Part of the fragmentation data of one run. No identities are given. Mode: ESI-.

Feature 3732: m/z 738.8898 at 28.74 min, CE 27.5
mz <- c(72.919, 91.972, 91.978, 112.988, 161.156, 485.689, 515.393, 515.469, 536.337)
i <- c(40, 85, 100, 42, 37, 47, 47, 51, 47)

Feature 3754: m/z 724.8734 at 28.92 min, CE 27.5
mz <- c(91.973, 112.987, 113.938, 217.270, 248.961, 255.061, 473.017, 529.039, 590.555)
i <- c(100, 92, 34, 39, 40, 36, 40, 37, 40)

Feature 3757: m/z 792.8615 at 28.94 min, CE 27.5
mz <- c(65.090, 91.974, 95.973, 112.987, 130.143, 180.973, 248.961, 287.759, 384.042, 506.313, 612.260, 622.703, 686.830, 720.673)
i <- c(27, 100, 33, 93, 28, 41, 94, 32, 35, 30, 31, 37, 34, 33)

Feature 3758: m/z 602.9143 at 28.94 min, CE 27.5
mz <- c(91.977, 112.987, 469.397, 499.055)
i <- c(83, 100, 52, 58)

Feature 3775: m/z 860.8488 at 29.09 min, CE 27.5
mz <- c(91.973, 112.987, 160.936, 234.256, 248.961, 570.193, 793.940, 803.958, 806.758)
i <- c(96, 100, 32, 35, 86, 42, 39, 35, 37)

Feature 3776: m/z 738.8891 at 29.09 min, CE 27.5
mz <- c(91.971, 91.977, 112.987, 571.090, 607.263, 730.815)
i <- c(81, 100, 54, 47, 52, 48)

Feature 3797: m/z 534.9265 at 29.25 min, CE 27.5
mz <- c(91.974, 112.719, 112.987, 364.585)
i <- c(100, 31, 44, 36)

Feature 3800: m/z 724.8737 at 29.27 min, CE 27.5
mz <- c(91.974, 112.987, 209.917, 248.961, 394.694, 484.588, 625.946)
i <- c(100, 49, 27, 38, 29, 28, 28)

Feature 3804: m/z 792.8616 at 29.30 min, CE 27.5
mz <- c(91.974, 112.987, 180.974, 226.828, 243.256, 248.961, 405.229, 771.565)
i <- c(100, 76, 46, 36, 33, 88, 36, 44)

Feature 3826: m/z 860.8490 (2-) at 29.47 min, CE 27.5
mz <- c(122.092, 135.027, 144.146, 157.341, 180.973, 189.034, 246.802, 248.961, 316.948, 384.935, 410.165, 418.648, 817.990, 1512.611)
i <- c(14, 13, 16, 15, 24, 18, 19, 100, 61, 31, 25, 25, 30, 30)

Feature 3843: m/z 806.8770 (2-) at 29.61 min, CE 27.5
mz <- c(112.987, 117.305, 132.949, 162.692, 248.960, 997.563)
i <- c(88, 39, 41, 58, 95, 100)

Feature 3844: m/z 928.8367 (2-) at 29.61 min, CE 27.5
mz <- c(130.118, 130.339, 167.329, 175.535, 248.960, 316.949, 384.938, 565.275, 642.075, 665.769)
i <- c(10, 8, 11, 10, 100, 81, 41, 16, 17, 21)

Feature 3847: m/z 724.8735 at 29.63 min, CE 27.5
mz <- c(56.916, 74.074, 91.973, 91.979, 112.987, 180.972, 248.961, 275.999, 401.336, 650.106)
i <- c(30, 32, 100, 62, 98, 42, 77, 35, 38, 38)

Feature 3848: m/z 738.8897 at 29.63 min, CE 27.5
mz <- c(59.965, 62.032, 87.999, 91.976, 112.987, 183.106, 291.200, 387.821, 467.108, 630.267)
i <- c(18, 19, 27, 100, 40, 22, 30, 28, 28, 25)

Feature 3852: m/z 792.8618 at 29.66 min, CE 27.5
mz <- c(91.078, 91.973, 91.978, 112.987, 113.841, 215.102, 248.959, 307.055, 332.940, 345.904, 505.718, 708.531)
i <- c(32, 62, 78, 100, 39, 36, 89, 37, 43, 43, 46, 42)

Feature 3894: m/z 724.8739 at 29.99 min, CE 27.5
mz <- c(65.963, 65.973, 91.974, 91.979, 102.100, 106.927, 109.901, 112.987, 173.817, 182.869, 191.979, 243.155, 248.961, 269.880, 304.035, 384.770, 464.181, 562.877)
i <- c(32, 31, 100, 35, 28, 29, 28, 72, 29, 44, 29, 31, 68, 30, 27, 34, 32, 36)

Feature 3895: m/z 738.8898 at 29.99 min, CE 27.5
mz <- c(54.007, 63.950, 91.973, 91.979, 182.074, 255.320, 348.279, 444.831, 661.907)
i <- c(39, 38, 100, 65, 38, 40, 46, 40, 46)

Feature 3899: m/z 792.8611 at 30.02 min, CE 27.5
mz <- c(91.975, 112.987, 180.974, 248.959, 301.960, 332.015, 336.695)
i <- c(100, 51, 43, 44, 34, 38, 32)

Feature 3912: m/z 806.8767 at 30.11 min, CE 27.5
mz <- c(84.997, 91.974, 98.966, 112.987, 127.010, 149.845, 248.960, 270.009, 431.521, 773.501)
i <- c(29, 100, 25, 35, 31, 30, 28, 32, 28, 38)

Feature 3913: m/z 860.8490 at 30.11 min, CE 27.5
mz <- c(60.892, 91.977, 112.987, 114.020, 116.010, 180.975, 191.843, 248.960, 286.229, 316.949, 369.387, 592.652)
i <- c(22, 100, 42, 24, 20, 41, 24, 74, 25, 37, 26, 29)

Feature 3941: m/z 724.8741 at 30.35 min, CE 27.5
mz <- c(66.884, 91.972, 91.978, 105.914, 112.987, 180.974, 207.094, 248.962, 268.928)
i <- c(29, 69, 100, 32, 76, 41, 35, 53, 36)

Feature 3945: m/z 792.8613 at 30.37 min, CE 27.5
mz <- c(91.974, 91.979, 112.987, 136.127, 180.975, 201.202, 248.961, 410.182)
i <- c(73, 66, 100, 36, 43, 38, 84, 44)

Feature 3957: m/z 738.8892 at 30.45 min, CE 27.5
mz <- c(57.635, 65.855, 91.974, 119.544, 124.669, 132.587, 180.975, 336.914)
i <- c(26, 26, 100, 30, 26, 27, 33, 32)

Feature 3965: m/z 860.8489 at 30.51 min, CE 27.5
mz <- c(77.058, 84.987, 91.973, 112.987, 135.079, 152.903, 180.974, 213.873, 248.962, 415.785, 630.684, 673.123)
i <- c(31, 33, 50, 97, 34, 33, 56, 36, 100, 42, 40, 36)

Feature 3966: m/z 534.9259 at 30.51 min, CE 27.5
mz <- c(91.975, 112.987, 126.026, 176.045, 232.806, 271.298, 337.340, 404.953, 476.965)
i <- c(100, 47, 44, 44, 45, 40, 44, 43, 47)

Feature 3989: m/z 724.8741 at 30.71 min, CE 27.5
mz <- c(91.976, 112.987, 126.952, 248.960, 400.204, 431.906, 444.924)
i <- c(100, 39, 25, 45, 28, 36, 32)

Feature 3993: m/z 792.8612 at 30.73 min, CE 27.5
mz <- c(73.955, 84.078, 91.977, 112.987, 152.009, 203.175, 248.960, 254.914, 269.720, 417.723, 444.827)
i <- c(38, 41, 100, 84, 41, 48, 88, 42, 44, 52, 55)

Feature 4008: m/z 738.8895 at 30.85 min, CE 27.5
mz <- c(51.896, 91.976, 112.987, 138.148, 139.964, 153.079, 307.201, 420.828, 541.396)
i <- c(21, 100, 27, 24, 21, 29, 25, 27, 26)

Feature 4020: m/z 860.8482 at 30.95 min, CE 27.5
mz <- c(61.013, 91.977, 152.907, 248.961, 291.343, 316.950, 517.305)
i <- c(24, 55, 22, 100, 31, 42, 28)

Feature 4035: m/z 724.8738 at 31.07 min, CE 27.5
mz <- c(91.976, 112.987, 130.896, 172.851, 206.898, 248.961, 286.225, 378.187, 548.366)
i <- c(100, 59, 33, 24, 29, 59, 27, 26, 31)

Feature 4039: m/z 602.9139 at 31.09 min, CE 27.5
mz <- c(85.107, 91.975, 161.028, 273.087, 286.685, 328.788, 580.306)
i <- c(29, 100, 26, 26, 26, 32, 30)

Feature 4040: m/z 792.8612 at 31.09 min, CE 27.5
mz <- c(91.974, 112.987, 248.960, 316.948)
i <- c(100, 52, 76, 30)

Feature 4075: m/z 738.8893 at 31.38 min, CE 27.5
mz <- c(91.972, 91.977, 102.864, 266.238, 352.323, 631.424)
i <- c(32, 100, 25, 25, 30, 31)

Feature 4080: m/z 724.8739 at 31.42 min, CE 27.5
mz <- c(91.975, 112.987, 121.138, 180.975, 194.144, 248.962, 305.185, 337.013, 631.541)
i <- c(100, 39, 22, 28, 24, 40, 25, 23, 24)

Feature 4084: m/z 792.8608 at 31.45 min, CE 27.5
mz <- c(55.013, 91.977, 112.987, 120.849, 180.974, 212.271, 248.962, 419.886, 616.672, 653.879, 712.767, 752.028)
i <- c(28, 71, 68, 37, 40, 40, 100, 35, 39, 44, 48, 39)

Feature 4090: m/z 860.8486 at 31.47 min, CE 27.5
mz <- c(91.974, 112.987, 190.056, 192.958, 200.160, 222.112, 248.961, 249.981, 316.947, 372.837, 429.411, 793.323)
i <- c(100, 61, 24, 25, 26, 28, 73, 26, 33, 27, 25, 28)

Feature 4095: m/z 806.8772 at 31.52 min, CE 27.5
mz <- c(91.977, 112.987, 163.977, 254.117, 397.667)
i <- c(100, 68, 38, 40, 55)

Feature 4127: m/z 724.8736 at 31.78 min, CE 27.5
mz <- c(80.092, 91.975, 112.987, 248.961, 531.987, 557.968)
i <- c(25, 100, 52, 71, 27, 28)

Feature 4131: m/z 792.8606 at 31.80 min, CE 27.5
mz <- c(91.971, 91.976, 112.987, 130.119, 150.988, 248.961, 347.063, 470.365, 553.606, 636.206, 747.318)
i <- c(26, 100, 53, 30, 26, 67, 32, 27, 28, 31, 29)

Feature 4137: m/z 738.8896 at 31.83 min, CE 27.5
mz <- c(59.921, 91.974, 112.987, 118.084, 201.257, 248.961, 349.147, 528.884)
i <- c(26, 100, 30, 26, 25, 28, 28, 31)

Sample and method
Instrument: Thermo Q Exactive Orbitrap
This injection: run type: blank
Study: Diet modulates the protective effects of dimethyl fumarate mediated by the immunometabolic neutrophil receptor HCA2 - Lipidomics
